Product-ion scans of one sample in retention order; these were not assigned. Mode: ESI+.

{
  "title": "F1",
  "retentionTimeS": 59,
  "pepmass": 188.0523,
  "productMz": [170.039,155.039,146.039,144.057,143.051,142.043,128.024,119.044,118.041,117.034,116.037,115.030,91.027],
  "y": [0.08,0.08,0.24,0.26,0.71,0.24,0.03,0.08,1.00,0.17,0.06,0.24,0.18]
}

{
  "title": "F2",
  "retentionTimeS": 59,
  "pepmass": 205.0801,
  "productMz": [188.052,170.041,159.070,155.039,147.044,146.038,145.061,144.059,143.051,142.043,132.058,130.042,119.044,118.041,117.041,116.033,115.030,91.027],
  "y": [0.09,0.16,0.17,0.04,0.05,0.95,0.04,0.35,0.41,0.22,0.29,0.19,0.05,1.00,0.10,0.03,0.17,0.07]
}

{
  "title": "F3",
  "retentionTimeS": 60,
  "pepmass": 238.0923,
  "productMz": [193.087,192.084,135.058,133.061,132.058,131.048,130.043,120.056,119.049,117.033,115.028,105.045,103.029,91.029],
  "y": [0.05,0.30,0.06,0.08,1.00,0.03,0.12,0.05,0.05,0.09,0.03,0.26,0.09,0.04]
}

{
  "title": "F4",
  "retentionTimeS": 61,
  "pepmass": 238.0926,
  "productMz": [193.088,192.083,135.059,133.060,132.058,130.041,120.056,119.048,118.038,117.033,115.028,105.044,103.029],
  "y": [0.06,0.31,0.07,0.09,1.00,0.18,0.12,0.11,0.05,0.09,0.14,0.08,0.09]
}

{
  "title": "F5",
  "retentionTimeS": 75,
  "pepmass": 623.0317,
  "productMz": [623.032,558.016,541.007,540.005,478.983,477.984,475.989,457.979,455.981,415.966,413.970,395.961,393.963,353.949,351.952,331.944,309.942,290.917,289.932,287.938,269.924,125.968],
  "y": [1.00,0.25,0.09,0.87,0.04,0.32,0.19,0.07,0.19,0.14,0.14,0.04,0.20,0.05,0.08,0.09,0.04,0.04,0.05,0.04,0.04,0.04]
}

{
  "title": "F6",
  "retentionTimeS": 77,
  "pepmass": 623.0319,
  "productMz": [623.033,558.013,541.005,540.004,478.985,477.985,475.989,457.980,455.983,415.967,413.973,395.959,393.963,373.956,353.948,351.952,333.939,331.946,329.945,289.930,269.922],
  "y": [1.00,0.27,0.11,0.81,0.04,0.35,0.17,0.06,0.20,0.12,0.13,0.04,0.15,0.04,0.05,0.07,0.04,0.09,0.04,0.04,0.04]
}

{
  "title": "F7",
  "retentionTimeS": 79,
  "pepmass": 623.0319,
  "productMz": [623.032,558.015,541.008,540.003,478.988,477.986,475.989,457.978,455.982,415.965,413.970,395.960,393.965,373.957,353.946,352.933,351.949,331.943,289.932,269.922],
  "y": [0.99,0.32,0.12,1.00,0.04,0.40,0.18,0.04,0.18,0.11,0.11,0.05,0.20,0.04,0.04,0.04,0.09,0.12,0.07,0.05]
}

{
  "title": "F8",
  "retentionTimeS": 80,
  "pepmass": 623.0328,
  "productMz": [623.032,558.015,541.010,540.004,478.983,477.984,475.989,457.976,455.983,415.964,413.971,395.955,393.964,373.954,353.949,351.952,331.944,291.926,289.932,269.926],
  "y": [1.00,0.28,0.09,0.85,0.04,0.27,0.16,0.04,0.17,0.11,0.15,0.04,0.15,0.04,0.04,0.08,0.09,0.05,0.07,0.05]
}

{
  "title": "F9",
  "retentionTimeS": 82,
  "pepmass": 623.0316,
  "productMz": [623.032,558.016,541.006,540.003,478.981,477.986,475.990,457.978,455.981,415.966,413.972,395.959,393.963,373.956,353.951,351.949,331.944,309.939,291.928,290.915,289.933,269.923],
  "y": [1.00,0.28,0.06,0.87,0.05,0.33,0.16,0.06,0.17,0.11,0.15,0.05,0.16,0.04,0.04,0.07,0.11,0.03,0.04,0.04,0.07,0.05]
}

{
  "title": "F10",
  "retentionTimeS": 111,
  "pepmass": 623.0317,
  "productMz": [623.032,558.015,541.005,540.005,478.990,477.986,475.990,455.985,415.967,413.969,393.963,353.949,351.948,331.945,329.947,291.927,289.931],
  "y": [1.00,0.31,0.14,0.87,0.05,0.34,0.22,0.14,0.08,0.14,0.19,0.04,0.07,0.12,0.04,0.04,0.07]
}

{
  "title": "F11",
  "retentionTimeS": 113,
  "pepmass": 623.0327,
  "productMz": [623.031,558.014,541.007,540.003,478.985,477.985,475.990,457.978,455.985,415.966,413.969,393.964,351.949,331.943,289.932,269.925],
  "y": [1.00,0.27,0.06,0.85,0.04,0.24,0.18,0.07,0.17,0.08,0.13,0.17,0.08,0.09,0.05,0.04]
}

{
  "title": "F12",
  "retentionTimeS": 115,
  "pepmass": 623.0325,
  "productMz": [623.032,559.016,558.016,541.008,540.004,477.986,475.987,457.978,455.983,415.966,413.971,395.957,393.965,351.951,331.943,290.914,289.932,267.925,167.982,125.968],
  "y": [1.00,0.04,0.26,0.10,0.88,0.40,0.19,0.06,0.19,0.14,0.12,0.04,0.20,0.09,0.07,0.05,0.10,0.05,0.05,0.05]
}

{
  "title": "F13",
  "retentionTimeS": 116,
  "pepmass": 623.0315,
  "productMz": [623.032,558.015,541.006,540.003,478.979,477.986,475.989,457.978,455.983,415.967,413.970,395.960,393.962,391.970,373.957,353.948,351.953,331.941,289.932,125.969],
  "y": [1.00,0.24,0.11,0.88,0.04,0.36,0.18,0.04,0.13,0.10,0.11,0.05,0.18,0.04,0.05,0.05,0.06,0.09,0.06,0.04]
}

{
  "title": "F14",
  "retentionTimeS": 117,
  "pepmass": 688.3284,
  "productMz": [688.327,660.329,646.314,628.301,517.241,516.236,474.233,459.214,402.190,345.168,344.147,303.159,302.130,287.125,245.108,231.096,230.098,188.088,173.069,145.074,131.059,128.048],
  "y": [1.00,0.05,0.11,0.09,0.14,0.33,0.08,0.07,0.15,0.11,0.26,0.06,0.08,0.10,0.08,0.08,0.06,0.06,0.10,0.10,0.14,0.10]
}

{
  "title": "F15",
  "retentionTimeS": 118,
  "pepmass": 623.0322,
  "productMz": [623.031,558.015,541.007,540.004,478.987,477.985,475.989,457.979,455.980,415.966,413.971,393.963,351.950,331.944,311.936,290.915,289.930,287.938],
  "y": [1.00,0.29,0.09,0.93,0.05,0.34,0.19,0.06,0.18,0.10,0.11,0.20,0.04,0.10,0.04,0.05,0.06,0.04]
}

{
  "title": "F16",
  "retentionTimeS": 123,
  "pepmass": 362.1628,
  "productMz": [265.109,247.094,243.098,237.074,215.103,175.039,174.036,146.039,140.056,118.042,91.028,70.036],
  "y": [0.05,0.24,0.29,0.04,0.10,0.09,0.49,0.30,0.04,0.27,0.19,1.00]
}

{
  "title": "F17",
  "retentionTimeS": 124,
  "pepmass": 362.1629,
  "productMz": [337.186,265.106,248.097,247.095,244.100,243.098,225.087,215.102,175.040,174.036,146.038,118.042,91.027,70.036],
  "y": [0.06,0.04,0.07,0.28,0.10,0.21,0.04,0.09,0.10,0.64,0.24,0.31,0.17,1.00]
}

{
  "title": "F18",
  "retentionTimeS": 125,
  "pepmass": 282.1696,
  "productMz": [282.168,237.158,236.160,221.149,165.082,127.091,110.047,84.053,71.055],
  "y": [0.05,0.15,1.00,0.16,0.09,0.04,0.12,0.04,0.04]
}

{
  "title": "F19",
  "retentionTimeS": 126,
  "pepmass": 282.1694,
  "productMz": [282.170,238.177,237.162,236.160,221.152,209.149,165.083,127.087,110.047],
  "y": [0.14,0.05,0.15,1.00,0.09,0.04,0.07,0.05,0.14]
}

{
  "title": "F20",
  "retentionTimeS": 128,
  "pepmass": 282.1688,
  "productMz": [282.168,238.169,237.166,236.160,221.149,209.150,165.081,110.047,99.054],
  "y": [0.11,0.04,0.11,1.00,0.10,0.05,0.05,0.11,0.05]
}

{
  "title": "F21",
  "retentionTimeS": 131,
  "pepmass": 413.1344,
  "productMz": [337.193,319.182,281.085,163.023,162.021,137.042,136.039,119.010],
  "y": [0.03,0.04,0.22,0.03,0.65,0.08,1.00,0.04]
}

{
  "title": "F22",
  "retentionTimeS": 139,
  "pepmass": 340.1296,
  "productMz": [340.134,204.084,178.067,150.070,133.063,132.057,130.042,119.036,118.032,117.031,99.019,85.001],
  "y": [0.09,0.05,0.22,0.12,0.12,1.00,0.10,0.06,0.05,0.72,0.11,0.21]
}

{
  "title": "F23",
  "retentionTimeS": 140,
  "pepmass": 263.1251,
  "productMz": [219.083,218.070,200.065,130.981,121.059,120.057,116.959,116.047,110.045,105.044,103.028,70.037],
  "y": [0.05,0.05,0.07,0.07,0.15,1.00,0.05,0.19,0.05,0.05,0.15,0.13]
}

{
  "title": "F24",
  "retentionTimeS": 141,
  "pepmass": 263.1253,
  "productMz": [213.072,175.102,144.035,130.982,121.060,120.057,116.046,114.030,103.028,93.033,70.035],
  "y": [0.04,0.05,0.04,0.08,0.14,1.00,0.24,0.05,0.16,0.05,0.05]
}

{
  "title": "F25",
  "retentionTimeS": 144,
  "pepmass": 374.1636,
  "productMz": [277.104,259.091,255.100,231.099,227.094,215.060,213.084,200.109,199.106,187.066,185.085,176.052,158.043,141.048,131.046,130.043,128.006,118.042,110.046,103.029,83.043,70.037],
  "y": [0.31,0.10,0.25,0.06,0.07,0.06,0.07,0.15,1.00,0.05,0.05,0.14,0.19,0.05,0.06,0.81,0.04,0.09,0.06,0.09,0.05,0.05]
}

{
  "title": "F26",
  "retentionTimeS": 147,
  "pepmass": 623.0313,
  "productMz": [623.031,559.018,558.016,541.006,540.003,478.986,477.985,475.989,457.978,455.986,415.965,413.971,393.964,373.957,351.952,331.946,290.916,289.934],
  "y": [1.00,0.04,0.28,0.10,0.79,0.04,0.28,0.19,0.04,0.16,0.14,0.12,0.19,0.05,0.08,0.12,0.04,0.05]
}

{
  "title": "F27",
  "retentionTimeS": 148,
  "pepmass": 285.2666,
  "productMz": [265.079,254.157,229.147,228.144,223.128,213.151,212.148,210.133,162.033,158.093,147.070,140.086,134.069,84.054,81.004,70.037],
  "y": [0.06,0.10,0.09,0.62,0.14,0.21,1.00,0.08,0.06,0.06,0.08,0.07,0.05,0.06,0.07,0.16]
}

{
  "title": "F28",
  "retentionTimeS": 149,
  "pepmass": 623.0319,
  "productMz": [623.030,558.015,541.007,540.004,478.988,477.985,475.990,457.979,455.981,415.966,413.971,411.973,395.959,393.963,373.956,351.952,331.944,329.946,290.916,289.930,287.936],
  "y": [1.00,0.35,0.13,0.84,0.05,0.35,0.22,0.07,0.19,0.11,0.13,0.05,0.04,0.19,0.05,0.08,0.10,0.04,0.05,0.06,0.04]
}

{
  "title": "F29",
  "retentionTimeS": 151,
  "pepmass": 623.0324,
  "productMz": [623.030,558.014,541.005,540.004,477.984,475.989,457.978,455.981,415.967,413.972,393.963,373.960,353.948,351.951,331.941,329.946,291.925,290.917,289.931,269.924],
  "y": [1.00,0.28,0.11,0.77,0.32,0.17,0.04,0.13,0.11,0.11,0.19,0.04,0.05,0.06,0.06,0.04,0.03,0.04,0.06,0.04]
}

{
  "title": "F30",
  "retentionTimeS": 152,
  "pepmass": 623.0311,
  "productMz": [623.032,558.015,541.008,540.004,477.986,475.988,457.979,455.983,415.966,413.969,393.962,353.945,351.952,333.940,331.943,329.950,291.930,290.916,289.931,269.926],
  "y": [1.00,0.30,0.07,0.81,0.29,0.18,0.04,0.18,0.11,0.12,0.21,0.04,0.05,0.04,0.08,0.03,0.04,0.03,0.04,0.06]
}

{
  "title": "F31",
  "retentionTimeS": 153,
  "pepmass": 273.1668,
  "productMz": [182.136,159.056,142.029,131.029,130.027,116.046,114.029,113.048,105.048,96.018,84.017,68.020],
  "y": [0.05,0.37,0.57,0.13,0.83,0.08,1.00,0.09,0.06,0.07,0.45,0.10]
}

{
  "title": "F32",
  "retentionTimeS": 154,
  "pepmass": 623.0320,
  "productMz": [623.032,558.015,541.003,540.003,477.984,475.989,457.981,455.984,415.966,413.971,395.961,393.963,353.943,351.951,331.944,289.931,267.928,125.967],
  "y": [1.00,0.23,0.07,0.77,0.31,0.15,0.06,0.15,0.12,0.13,0.04,0.15,0.05,0.06,0.09,0.07,0.04,0.04]
}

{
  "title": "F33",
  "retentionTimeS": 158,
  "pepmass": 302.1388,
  "productMz": [285.114,172.058,170.041,160.074,160.052,159.071,155.060,153.083,145.062,144.059,142.044,133.064,132.059,131.027,130.043,116.046,114.030,103.029,70.037],
  "y": [0.04,0.03,0.19,0.07,0.03,1.00,0.06,0.05,0.04,0.08,0.11,0.04,0.34,0.03,0.13,0.09,0.08,0.05,0.05]
}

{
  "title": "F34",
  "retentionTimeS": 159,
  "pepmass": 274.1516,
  "productMz": [202.067,171.042,170.040,160.040,146.038,142.028,132.042,130.028,127.010,115.032,114.031,105.046,96.019,84.017,68.020],
  "y": [0.04,0.10,0.75,0.31,0.03,0.35,0.04,0.07,0.03,0.09,1.00,0.03,0.14,0.30,0.09]
}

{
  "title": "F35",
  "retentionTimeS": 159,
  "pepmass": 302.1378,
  "productMz": [285.111,258.117,257.114,213.085,170.041,168.067,166.053,160.073,159.071,155.061,144.081,144.060,142.064,142.041,139.042,132.058,130.042,125.053,116.047,114.029,110.048,103.028],
  "y": [0.09,0.13,0.61,0.22,0.21,0.11,0.11,0.06,1.00,0.05,0.16,0.11,0.05,0.06,0.04,0.35,0.12,0.06,0.06,0.04,0.11,0.06]
}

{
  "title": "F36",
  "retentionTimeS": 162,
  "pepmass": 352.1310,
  "productMz": [307.125,306.158,306.121,288.111,271.122,228.087,192.083,187.058,182.077,176.052,174.044,173.040,164.051,161.039,147.022,146.073,141.034,131.026,130.043,120.057,100.998,81.006],
  "y": [0.12,0.44,0.71,0.35,0.13,0.25,0.15,0.16,0.40,0.51,0.17,0.42,0.20,0.14,0.15,0.34,0.23,0.17,1.00,0.40,0.17,0.39]
}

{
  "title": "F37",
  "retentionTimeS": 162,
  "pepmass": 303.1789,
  "productMz": [301.150,280.174,261.088,258.173,257.169,257.115,248.161,243.076,240.153,239.156,214.118,199.130,198.132,164.098,156.992,144.080,144.059,137.043,117.031,111.046,110.046,109.038],
  "y": [0.12,0.26,0.08,0.06,1.00,0.18,0.50,0.10,0.11,0.49,0.12,0.06,0.08,0.07,0.06,0.59,0.07,0.07,0.07,0.06,0.46,0.09]
}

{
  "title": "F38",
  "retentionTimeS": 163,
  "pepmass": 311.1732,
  "productMz": [311.175,309.166,288.169,267.174,266.171,265.165,256.159,247.153,242.159,235.096,211.079,201.063,175.093,137.074,120.058,112.062,111.053,111.032,110.046,100.087,93.019,81.044],
  "y": [0.15,0.27,0.26,0.09,0.63,1.00,0.45,0.21,0.10,0.08,0.07,0.08,0.07,0.09,0.06,0.08,0.11,0.07,0.50,0.07,0.06,0.08]
}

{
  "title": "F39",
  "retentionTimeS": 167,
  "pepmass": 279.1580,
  "productMz": [235.134,234.134,217.107,193.031,185.077,164.050,162.040,161.039,159.059,149.039,147.022,137.038,131.025,130.978,121.054,120.057,119.063,118.040,105.046,103.027,93.044,86.069],
  "y": [0.08,0.23,0.10,0.09,0.07,0.12,0.09,0.53,0.10,0.15,0.18,0.08,0.15,0.08,0.09,1.00,0.09,0.07,0.10,0.18,0.07,0.39]
}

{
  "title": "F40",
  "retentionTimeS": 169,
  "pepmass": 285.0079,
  "productMz": [283.190,266.125,184.055,156.993,155.991,131.990,129.993,120.034,110.033,109.023,108.019,93.026,92.023,65.008],
  "y": [0.05,0.03,0.04,0.05,0.99,0.05,0.09,0.03,0.05,0.04,1.00,0.04,0.89,0.06]
}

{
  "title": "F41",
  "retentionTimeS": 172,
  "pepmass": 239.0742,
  "productMz": [217.039,193.116,177.046,155.031,131.062,127.090,122.061,121.060,120.057,105.046,103.028,92.034,84.053,81.042],
  "y": [0.05,0.05,0.06,0.06,0.12,0.05,0.07,0.14,1.00,0.07,0.11,0.07,0.08,0.05]
}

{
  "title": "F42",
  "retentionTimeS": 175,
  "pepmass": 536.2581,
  "productMz": [518.246,501.239,500.235,482.226,453.218,452.214,387.147,327.179,310.174,309.170,261.145,261.111,248.135,244.104,231.128,230.123,213.114,212.112,194.099,183.131,164.086,70.036],
  "y": [0.06,0.10,0.23,0.07,0.06,0.28,0.05,0.06,0.04,0.20,0.15,0.10,0.19,0.04,0.12,1.00,0.04,0.23,0.10,0.04,0.14,0.03]
}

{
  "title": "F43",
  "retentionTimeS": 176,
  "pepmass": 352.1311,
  "productMz": [334.141,306.123,288.112,274.102,246.099,238.148,229.113,228.088,214.115,213.111,198.089,189.021,185.114,184.068,182.077,161.019,157.082,146.038,130.041,126.034,103.029,84.055],
  "y": [0.09,0.31,0.13,0.07,0.12,0.07,0.09,0.13,0.24,1.00,0.08,0.12,0.09,0.07,0.06,0.09,0.07,0.08,0.10,0.07,0.08,0.07]
}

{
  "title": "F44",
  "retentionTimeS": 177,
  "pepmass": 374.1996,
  "productMz": [262.114,261.109,243.097,211.127,183.131,174.035,155.132,126.032,98.034,86.069,71.039,70.036],
  "y": [0.12,1.00,0.05,0.10,0.23,0.03,0.03,0.04,0.12,0.28,0.04,0.78]
}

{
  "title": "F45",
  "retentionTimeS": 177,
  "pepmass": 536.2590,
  "productMz": [536.255,518.248,501.237,500.237,482.225,453.213,452.212,387.150,309.169,291.158,261.146,261.110,249.140,248.136,231.128,230.123,229.108,213.114,212.111,194.099,164.086,98.034],
  "y": [0.03,0.08,0.05,0.21,0.08,0.06,0.29,0.04,0.22,0.08,0.24,0.08,0.04,0.13,0.14,1.00,0.05,0.04,0.29,0.10,0.15,0.04]
}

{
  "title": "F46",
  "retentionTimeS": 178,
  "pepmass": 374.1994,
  "productMz": [262.114,261.109,243.100,211.127,183.131,126.032,98.034,86.069,71.040,70.036],
  "y": [0.09,0.95,0.05,0.10,0.23,0.06,0.20,0.47,0.06,1.00]
}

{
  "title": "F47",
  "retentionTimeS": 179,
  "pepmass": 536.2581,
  "productMz": [536.254,518.242,501.241,500.237,482.223,453.220,452.214,387.148,327.187,310.174,309.171,291.160,261.147,261.108,248.135,231.126,230.123,212.112,195.107,194.100,164.087,129.078],
  "y": [0.04,0.05,0.08,0.21,0.09,0.09,0.28,0.04,0.04,0.04,0.22,0.04,0.16,0.11,0.11,0.16,1.00,0.24,0.03,0.07,0.16,0.04]
}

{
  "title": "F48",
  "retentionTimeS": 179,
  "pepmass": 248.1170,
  "productMz": [193.067,190.083,171.026,167.018,160.067,159.063,146.043,131.062,129.050,127.088,122.003,109.078,107.062,97.075,91.028,88.978,86.965,79.028,75.994,67.024],
  "y": [0.03,0.04,0.04,0.03,0.08,1.00,0.04,0.04,0.03,0.10,0.06,0.21,0.05,0.03,0.04,0.10,0.07,0.04,0.06,0.04]
}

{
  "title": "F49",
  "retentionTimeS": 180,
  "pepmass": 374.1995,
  "productMz": [374.201,262.113,261.110,243.097,211.127,183.131,174.037,126.030,120.057,98.033,86.069,71.039,70.036],
  "y": [0.05,0.14,1.00,0.04,0.09,0.20,0.05,0.07,0.04,0.20,0.37,0.05,0.84]
}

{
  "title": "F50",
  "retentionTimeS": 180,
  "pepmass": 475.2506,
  "productMz": [475.248,363.165,362.162,357.192,356.187,344.151,265.105,247.093,244.101,243.098,211.127,183.130,174.036,126.032,118.041,98.034,86.069,70.036],
  "y": [0.07,0.03,0.15,0.05,0.21,0.05,0.04,0.11,0.13,1.00,0.12,0.21,0.12,0.04,0.04,0.06,0.14,0.21]
}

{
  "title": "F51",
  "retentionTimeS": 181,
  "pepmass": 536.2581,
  "productMz": [518.252,500.236,482.228,453.218,452.216,337.163,310.178,309.168,289.145,267.083,262.147,261.146,261.112,260.129,248.135,231.127,230.124,213.110,212.114,194.100,164.087,70.038],
  "y": [0.07,0.33,0.06,0.19,0.53,0.08,0.08,0.35,0.07,0.07,0.15,0.41,0.15,0.08,0.14,0.17,1.00,0.13,0.27,0.11,0.11,0.07]
}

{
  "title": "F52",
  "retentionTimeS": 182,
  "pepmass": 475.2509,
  "productMz": [475.249,439.230,363.163,362.163,357.191,356.188,344.154,265.105,247.094,244.101,243.098,215.100,211.127,183.130,174.036,146.039,126.031,118.041,98.034,86.069,70.036],
  "y": [0.06,0.03,0.04,0.15,0.04,0.19,0.04,0.03,0.14,0.20,1.00,0.04,0.16,0.21,0.23,0.03,0.06,0.09,0.11,0.30,0.50]
}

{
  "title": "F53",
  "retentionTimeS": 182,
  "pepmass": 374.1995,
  "productMz": [262.112,261.110,243.097,211.127,184.133,183.131,126.030,98.034,86.069,70.036],
  "y": [0.11,0.83,0.06,0.17,0.04,0.28,0.03,0.24,0.33,1.00]
}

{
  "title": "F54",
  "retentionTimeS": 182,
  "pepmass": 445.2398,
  "productMz": [445.243,443.263,357.188,356.191,333.154,332.153,329.099,271.092,261.109,244.103,243.098,215.100,211.126,183.130,174.038,167.135,126.032,120.056,118.041,98.034,86.069,70.036],
  "y": [0.06,0.06,0.07,0.14,0.07,0.14,0.05,0.06,0.09,0.20,1.00,0.09,0.20,0.31,0.33,0.08,0.06,0.08,0.09,0.09,0.35,0.70]
}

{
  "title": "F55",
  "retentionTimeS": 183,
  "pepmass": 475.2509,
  "productMz": [475.249,362.163,357.191,356.188,344.152,265.103,247.093,244.101,243.098,211.127,184.134,183.131,174.036,126.032,118.042,98.034,86.069,70.036],
  "y": [0.07,0.12,0.07,0.25,0.06,0.04,0.11,0.19,1.00,0.16,0.05,0.37,0.18,0.04,0.06,0.07,0.18,0.36]
}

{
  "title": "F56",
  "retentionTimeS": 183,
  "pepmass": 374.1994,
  "productMz": [374.199,356.194,262.111,261.110,243.098,240.090,215.100,211.127,196.115,185.081,183.129,159.072,146.038,130.043,128.052,126.032,120.055,118.041,98.033,86.069,71.038,70.036],
  "y": [0.06,0.05,0.07,1.00,0.14,0.06,0.05,0.22,0.07,0.07,0.27,0.08,0.11,0.08,0.06,0.09,0.09,0.06,0.25,0.27,0.08,0.90]
}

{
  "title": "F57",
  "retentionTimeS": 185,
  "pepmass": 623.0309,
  "productMz": [623.031,558.014,541.006,540.003,478.983,477.985,475.989,455.980,415.963,413.973,395.958,393.963,373.958,351.951,331.943,289.932],
  "y": [1.00,0.28,0.09,0.79,0.04,0.30,0.14,0.12,0.13,0.08,0.05,0.18,0.04,0.07,0.07,0.05]
}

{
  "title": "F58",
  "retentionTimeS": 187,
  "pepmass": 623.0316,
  "productMz": [623.031,558.014,541.007,540.003,478.986,477.985,475.987,455.980,415.965,413.970,393.965,351.950,331.942,289.935,287.934,269.923],
  "y": [1.00,0.23,0.10,0.78,0.04,0.27,0.19,0.12,0.13,0.09,0.14,0.05,0.09,0.04,0.04,0.04]
}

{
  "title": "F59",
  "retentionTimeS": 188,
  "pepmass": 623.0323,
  "productMz": [623.033,558.015,541.009,540.005,477.984,475.992,457.981,455.982,415.966,413.968,393.964,353.951,351.951,331.946,291.930,289.934,269.923],
  "y": [1.00,0.25,0.06,0.79,0.28,0.15,0.05,0.17,0.11,0.12,0.15,0.04,0.05,0.07,0.04,0.04,0.04]
}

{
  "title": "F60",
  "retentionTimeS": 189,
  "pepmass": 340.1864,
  "productMz": [338.197,331.184,323.228,322.201,318.189,309.181,295.688,295.188,276.193,267.185,266.170,220.158,203.124,186.087,185.079,185.027,156.058,136.062,127.008,126.001,110.046,86.069],
  "y": [0.07,0.08,0.10,0.21,0.25,0.07,0.13,0.32,0.25,0.06,0.09,0.06,0.09,0.11,1.00,0.07,0.08,0.06,0.07,0.08,0.09,0.09]
}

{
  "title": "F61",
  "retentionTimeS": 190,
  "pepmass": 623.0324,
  "productMz": [623.031,558.014,541.007,540.004,477.987,475.988,455.983,415.966,413.969,393.964,351.950,331.945],
  "y": [1.00,0.25,0.10,0.85,0.29,0.13,0.17,0.13,0.11,0.19,0.07,0.07]
}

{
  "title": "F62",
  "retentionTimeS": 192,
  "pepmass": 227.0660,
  "productMz": [213.050,185.052,168.043,167.040,140.027],
  "y": [0.03,0.53,0.09,1.00,0.16]
}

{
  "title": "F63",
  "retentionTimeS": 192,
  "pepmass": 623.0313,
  "productMz": [623.032,558.015,541.006,540.003,477.985,475.989,457.978,455.982,415.968,413.970,393.964,353.945,351.952,331.944,311.935,289.934],
  "y": [1.00,0.23,0.10,0.80,0.30,0.14,0.05,0.16,0.10,0.12,0.18,0.04,0.06,0.08,0.04,0.06]
}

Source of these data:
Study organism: Several mushrooms species
MS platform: impact HD
Study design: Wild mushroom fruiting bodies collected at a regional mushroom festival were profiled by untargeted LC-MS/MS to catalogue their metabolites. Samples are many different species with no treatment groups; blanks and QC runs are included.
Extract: methanol
Material: mushroom fruiting body tissue
Setting: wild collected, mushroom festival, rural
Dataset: Mount Pisgah Mushrooms 2019 Samples
Keywords: Mushrooms, Mount Pisgah
Accession: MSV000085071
